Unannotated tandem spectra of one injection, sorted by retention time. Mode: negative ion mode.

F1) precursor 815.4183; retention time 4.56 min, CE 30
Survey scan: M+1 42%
strong (>30%): 559.1877 815.4182
medium (5-30%): 559.1614 577.1725 577.2079
weak (<5%): 397.1314 653.3997

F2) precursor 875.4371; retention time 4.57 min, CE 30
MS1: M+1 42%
strong (>30%): 815.4211
medium (5-30%): 559.1788

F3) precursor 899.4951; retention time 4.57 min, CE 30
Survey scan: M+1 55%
strong (>30%): 839.3843 839.4108

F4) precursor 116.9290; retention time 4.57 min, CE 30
strong (>30%): 99.9271
weak (<5%): 59.0132

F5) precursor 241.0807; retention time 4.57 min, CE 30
strong (>30%): 59.0140 114.9742 158.9622
medium (5-30%): 89.0185 115.0211

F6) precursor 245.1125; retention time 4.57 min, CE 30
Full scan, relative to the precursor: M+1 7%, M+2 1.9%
strong (>30%): 41.9997 127.0850

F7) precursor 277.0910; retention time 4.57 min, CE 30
strong (>30%): 59.0141 60.0173 100.9932 134.0696 158.9787 216.9613 240.9687 258.9138
medium (5-30%): 94.0306 112.0398 144.0497 156.9285

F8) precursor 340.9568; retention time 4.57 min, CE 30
strong (>30%): 214.9275 241.0058 296.9233
medium (5-30%): 59.0127 159.0212 214.9826 259.0188 262.9566

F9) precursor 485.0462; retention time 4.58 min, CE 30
strong (>30%): 201.0254 343.0375
medium (5-30%): 201.0159

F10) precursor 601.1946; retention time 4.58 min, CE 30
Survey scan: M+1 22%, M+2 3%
strong (>30%): 129.0196 556.9870
medium (5-30%): 538.9761
weak (<5%): 59.0127

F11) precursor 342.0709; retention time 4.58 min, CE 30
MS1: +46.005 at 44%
strong (>30%): 142.9919 200.0472

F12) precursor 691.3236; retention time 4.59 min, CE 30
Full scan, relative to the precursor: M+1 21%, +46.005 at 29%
strong (>30%): 647.2916 691.3287
medium (5-30%): 528.2742 556.8860 590.2817 673.3367
weak (<5%): 673.2657

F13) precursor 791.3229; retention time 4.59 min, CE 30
strong (>30%): 791.3298
medium (5-30%): 791.3686 791.3917

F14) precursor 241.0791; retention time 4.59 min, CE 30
strong (>30%): 59.0143 99.9515 114.9726 158.9634 159.0120
medium (5-30%): 115.0240 141.0055 158.9518 162.9543 162.9648

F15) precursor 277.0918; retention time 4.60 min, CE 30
strong (>30%): 59.0166 93.0440 94.0285 118.9999 152.0422 172.9580 174.9339 178.0584 188.0786 198.9608 216.9477 258.9542
medium (5-30%): 112.0409 214.9371

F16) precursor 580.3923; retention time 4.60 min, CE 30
strong (>30%): 553.3864 580.3923
medium (5-30%): 131.0826 520.3594
weak (<5%): 59.0150 130.0892

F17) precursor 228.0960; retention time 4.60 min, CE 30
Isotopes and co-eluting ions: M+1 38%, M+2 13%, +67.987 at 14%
strong (>30%): 110.0523 130.0844

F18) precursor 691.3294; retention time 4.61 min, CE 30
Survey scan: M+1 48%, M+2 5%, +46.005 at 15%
strong (>30%): 647.2906 647.3132 691.3297
medium (5-30%): 528.2784 590.2650 590.2932
weak (<5%): 273.1024 556.0530

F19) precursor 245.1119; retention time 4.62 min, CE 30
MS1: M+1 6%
strong (>30%): 185.1545

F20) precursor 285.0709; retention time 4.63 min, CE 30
strong (>30%): 41.9971 57.9930 59.0151 61.9870 159.0308
medium (5-30%): 198.9877

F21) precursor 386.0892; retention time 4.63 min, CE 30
strong (>30%): 61.9894 97.0277 297.9045
medium (5-30%): 89.0271 119.0379 125.0274

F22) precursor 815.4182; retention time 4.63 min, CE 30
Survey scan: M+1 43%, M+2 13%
strong (>30%): 559.1862 815.4240
medium (5-30%): 559.2173 653.3772
weak (<5%): 577.1868 577.2104

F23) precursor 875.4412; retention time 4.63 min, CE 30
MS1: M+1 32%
strong (>30%): 815.4304
medium (5-30%): 559.1910
weak (<5%): 577.1851 653.3844

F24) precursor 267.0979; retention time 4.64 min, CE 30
strong (>30%): 59.0141 61.9904 98.9570
medium (5-30%): 102.9684

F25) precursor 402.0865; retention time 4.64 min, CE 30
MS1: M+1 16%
strong (>30%): 61.9877
medium (5-30%): 59.0153 315.9712 342.0031

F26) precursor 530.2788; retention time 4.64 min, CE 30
strong (>30%): 398.2055 442.2236 486.2396 486.2576 530.2731
medium (5-30%): 442.2357

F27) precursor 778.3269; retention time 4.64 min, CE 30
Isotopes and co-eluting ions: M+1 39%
strong (>30%): 675.3103 705.3098 778.3331
medium (5-30%): 705.3367

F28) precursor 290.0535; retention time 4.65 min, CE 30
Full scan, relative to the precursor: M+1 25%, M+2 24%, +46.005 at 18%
strong (>30%): 46.9963 59.0151 61.9897 148.0344 226.0383 230.0401
medium (5-30%): 148.0390

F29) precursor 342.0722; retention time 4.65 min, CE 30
strong (>30%): 69.0323 154.0137 156.0576 166.0570 200.0464 215.9783 241.9960
medium (5-30%): 61.9878 122.0746 123.0152 141.0191

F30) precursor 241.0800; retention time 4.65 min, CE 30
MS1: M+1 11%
strong (>30%): 186.0291
medium (5-30%): 59.0159 99.9480 114.9715

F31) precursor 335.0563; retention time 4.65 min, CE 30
strong (>30%): 112.9889
medium (5-30%): 41.0040 142.9997

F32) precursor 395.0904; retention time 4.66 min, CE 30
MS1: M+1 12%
strong (>30%): 61.9883
medium (5-30%): 59.0116 274.9370
weak (<5%): 274.9505

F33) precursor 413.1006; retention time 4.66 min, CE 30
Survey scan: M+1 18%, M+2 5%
strong (>30%): 61.9884
weak (<5%): 94.9818

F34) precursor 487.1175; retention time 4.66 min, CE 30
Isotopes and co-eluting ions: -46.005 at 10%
strong (>30%): 154.0165
medium (5-30%): 201.0248

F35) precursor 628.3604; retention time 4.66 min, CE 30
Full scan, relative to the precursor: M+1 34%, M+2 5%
strong (>30%): 628.3638
medium (5-30%): 628.3179 628.4462

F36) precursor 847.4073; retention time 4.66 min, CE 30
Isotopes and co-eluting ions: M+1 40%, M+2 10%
strong (>30%): 787.3929
medium (5-30%): 559.1826
weak (<5%): 577.1809 577.2189

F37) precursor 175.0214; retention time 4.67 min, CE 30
strong (>30%): 59.0137
medium (5-30%): 98.9523
weak (<5%): 61.9907 132.9828

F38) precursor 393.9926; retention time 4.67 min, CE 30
strong (>30%): 154.0185 233.9979 251.9848
medium (5-30%): 59.0121 236.0136

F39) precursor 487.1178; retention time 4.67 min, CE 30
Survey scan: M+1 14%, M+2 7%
strong (>30%): 154.0174
medium (5-30%): 201.0209

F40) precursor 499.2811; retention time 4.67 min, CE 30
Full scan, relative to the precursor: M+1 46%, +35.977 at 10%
strong (>30%): 499.2849
medium (5-30%): 127.0478 154.0212

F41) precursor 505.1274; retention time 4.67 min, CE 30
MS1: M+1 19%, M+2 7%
strong (>30%): 154.0160

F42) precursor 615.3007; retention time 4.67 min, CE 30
strong (>30%): 61.9889 154.0212 580.2791

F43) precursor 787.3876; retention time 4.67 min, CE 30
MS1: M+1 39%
strong (>30%): 559.1783 577.1893 787.3895
medium (5-30%): 397.1274 415.1465
weak (<5%): 179.0580

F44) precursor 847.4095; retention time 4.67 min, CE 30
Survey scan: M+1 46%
strong (>30%): 787.4016
medium (5-30%): 559.1826
weak (<5%): 577.1943

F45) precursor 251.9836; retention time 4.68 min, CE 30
strong (>30%): 154.0125 178.9322
medium (5-30%): 57.9748

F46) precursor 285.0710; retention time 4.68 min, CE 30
strong (>30%): 59.0128 186.0383 203.0264
medium (5-30%): 41.9991

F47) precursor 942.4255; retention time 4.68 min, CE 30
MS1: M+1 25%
strong (>30%): 154.0190

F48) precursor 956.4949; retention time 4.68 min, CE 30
strong (>30%): 956.5109
weak (<5%): 956.4340

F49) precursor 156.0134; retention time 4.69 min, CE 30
strong (>30%): 81.9527
medium (5-30%): 60.0172 79.9591 138.9825
weak (<5%): 59.0127 59.0173

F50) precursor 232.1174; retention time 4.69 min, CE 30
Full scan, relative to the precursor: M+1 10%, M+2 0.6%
strong (>30%): 59.0132

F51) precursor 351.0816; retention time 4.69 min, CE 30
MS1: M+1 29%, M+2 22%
strong (>30%): 61.9923 150.0529 154.0183 308.0902
medium (5-30%): 106.0745

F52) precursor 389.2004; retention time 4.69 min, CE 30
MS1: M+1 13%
strong (>30%): 315.1663
medium (5-30%): 59.0132

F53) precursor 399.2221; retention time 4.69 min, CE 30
strong (>30%): 59.0154 103.0550 114.0582 124.0068 159.0099 313.2708 325.2277
medium (5-30%): 154.0099

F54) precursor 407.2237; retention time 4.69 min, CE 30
strong (>30%): 154.0145
medium (5-30%): 59.0135

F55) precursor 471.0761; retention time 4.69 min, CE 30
strong (>30%): 154.0134 247.0118 436.2255

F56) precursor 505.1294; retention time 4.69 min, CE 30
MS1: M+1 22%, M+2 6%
strong (>30%): 154.0165
weak (<5%): 275.0890

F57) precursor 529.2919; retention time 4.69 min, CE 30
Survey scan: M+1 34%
strong (>30%): 529.2921
medium (5-30%): 154.0178 485.2732

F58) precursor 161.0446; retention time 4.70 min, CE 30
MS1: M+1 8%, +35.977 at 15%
strong (>30%): 59.0157

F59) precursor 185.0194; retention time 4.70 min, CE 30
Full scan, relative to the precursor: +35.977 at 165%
strong (>30%): 78.9596 110.9877

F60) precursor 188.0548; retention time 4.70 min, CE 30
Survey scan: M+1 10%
strong (>30%): 44.9967

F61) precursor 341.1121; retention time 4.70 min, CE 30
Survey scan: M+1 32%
strong (>30%): 154.0272 214.9792
medium (5-30%): 59.0140 154.0176 221.0792

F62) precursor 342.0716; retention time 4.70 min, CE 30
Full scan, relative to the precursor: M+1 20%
strong (>30%): 154.0173
medium (5-30%): 111.0045 282.0379
weak (<5%): 221.0719

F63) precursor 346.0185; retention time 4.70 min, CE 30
strong (>30%): 61.9873 204.0181
medium (5-30%): 138.9931 162.9886

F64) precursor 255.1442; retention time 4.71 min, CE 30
strong (>30%): 255.2224 255.2321

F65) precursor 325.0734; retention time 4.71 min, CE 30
strong (>30%): 85.0118 113.0199 143.0004 145.0305 205.0457 264.9408

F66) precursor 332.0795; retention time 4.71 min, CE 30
strong (>30%): 61.9900

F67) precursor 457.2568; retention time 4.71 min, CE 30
strong (>30%): 124.0068 216.9993

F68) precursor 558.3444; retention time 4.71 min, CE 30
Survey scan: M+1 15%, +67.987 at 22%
strong (>30%): 528.3450 558.3385
medium (5-30%): 528.3203

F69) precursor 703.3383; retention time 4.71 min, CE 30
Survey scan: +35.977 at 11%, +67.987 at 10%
strong (>30%): 703.3477
weak (<5%): 124.0102

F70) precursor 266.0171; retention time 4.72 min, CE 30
strong (>30%): 79.9571 96.9594 124.0057 222.9360 225.0182 225.2552
medium (5-30%): 222.7611 223.1676

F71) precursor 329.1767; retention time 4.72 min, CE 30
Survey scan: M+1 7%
strong (>30%): 88.0383 154.0181 156.0175 248.9745 285.1950
medium (5-30%): 59.0124 61.9886 148.0406

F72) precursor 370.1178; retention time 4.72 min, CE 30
strong (>30%): 72.9899 154.0157 208.0730 245.0479 310.0945 333.9478 370.1141
medium (5-30%): 61.9895 176.0027 250.0823

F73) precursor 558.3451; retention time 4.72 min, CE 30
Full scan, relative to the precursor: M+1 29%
strong (>30%): 528.3414 558.3533
medium (5-30%): 229.1577 528.3182

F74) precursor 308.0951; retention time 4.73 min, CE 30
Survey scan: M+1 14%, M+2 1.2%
strong (>30%): 128.0346

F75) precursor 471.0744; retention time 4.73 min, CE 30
strong (>30%): 391.0476 471.0810
medium (5-30%): 247.0634 375.0785

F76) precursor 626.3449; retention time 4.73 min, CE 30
strong (>30%): 596.3301 626.3418
medium (5-30%): 342.0654 596.3181

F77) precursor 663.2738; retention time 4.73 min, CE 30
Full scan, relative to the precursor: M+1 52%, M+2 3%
strong (>30%): 663.2747
medium (5-30%): 504.1823
weak (<5%): 460.1380 619.2243 661.1530

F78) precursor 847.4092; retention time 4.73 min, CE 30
strong (>30%): 787.3915
medium (5-30%): 559.1528 559.1810 577.1763
weak (<5%): 625.3521

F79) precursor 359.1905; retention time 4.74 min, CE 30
strong (>30%): 59.0140 173.0129 217.0021
medium (5-30%): 156.9827 201.0209
weak (<5%): 89.0239

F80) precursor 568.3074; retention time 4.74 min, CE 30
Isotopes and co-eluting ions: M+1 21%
strong (>30%): 568.3038

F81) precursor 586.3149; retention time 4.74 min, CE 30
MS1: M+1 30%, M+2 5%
strong (>30%): 542.2914 586.3206
weak (<5%): 128.0358 300.1694 542.3492 568.3190

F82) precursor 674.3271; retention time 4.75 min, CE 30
strong (>30%): 674.3354
medium (5-30%): 630.2987
weak (<5%): 644.3364

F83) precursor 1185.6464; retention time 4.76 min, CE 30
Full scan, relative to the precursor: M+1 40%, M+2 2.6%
strong (>30%): 1185.6534
weak (<5%): 931.4571

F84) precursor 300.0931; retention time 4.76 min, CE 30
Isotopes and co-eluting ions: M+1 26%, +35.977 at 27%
strong (>30%): 59.0135 71.0108

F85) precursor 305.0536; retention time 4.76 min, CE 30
strong (>30%): 139.0553 165.0279

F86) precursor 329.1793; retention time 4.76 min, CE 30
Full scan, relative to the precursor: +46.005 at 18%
strong (>30%): 87.0576 88.0376 248.9708

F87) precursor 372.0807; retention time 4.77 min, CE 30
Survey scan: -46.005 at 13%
strong (>30%): 61.9920 266.0546 296.0663

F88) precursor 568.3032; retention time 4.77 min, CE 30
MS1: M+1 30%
strong (>30%): 568.2994
medium (5-30%): 568.3307

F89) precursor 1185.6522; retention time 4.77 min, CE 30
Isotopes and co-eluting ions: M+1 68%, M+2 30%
strong (>30%): 1185.6592
weak (<5%): 1185.5817 1185.6088

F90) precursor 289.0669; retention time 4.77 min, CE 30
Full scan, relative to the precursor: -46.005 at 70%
strong (>30%): 130.0844

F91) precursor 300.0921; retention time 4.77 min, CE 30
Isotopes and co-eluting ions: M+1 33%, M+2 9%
strong (>30%): 71.0133 138.0567
medium (5-30%): 60.0151

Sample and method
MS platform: ABI Sciex 6600 TripleTOF
Study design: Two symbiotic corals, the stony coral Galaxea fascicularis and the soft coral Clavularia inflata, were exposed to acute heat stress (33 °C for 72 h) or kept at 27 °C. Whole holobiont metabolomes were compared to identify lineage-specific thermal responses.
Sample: method: HILIC, negative mode; run type: pooled QC; material: Holobiont; chromatography: HILIC; ACQUITY UPLC BEH Amide (100 x 2.1mm,1.7um); sample source: holobiont
Title: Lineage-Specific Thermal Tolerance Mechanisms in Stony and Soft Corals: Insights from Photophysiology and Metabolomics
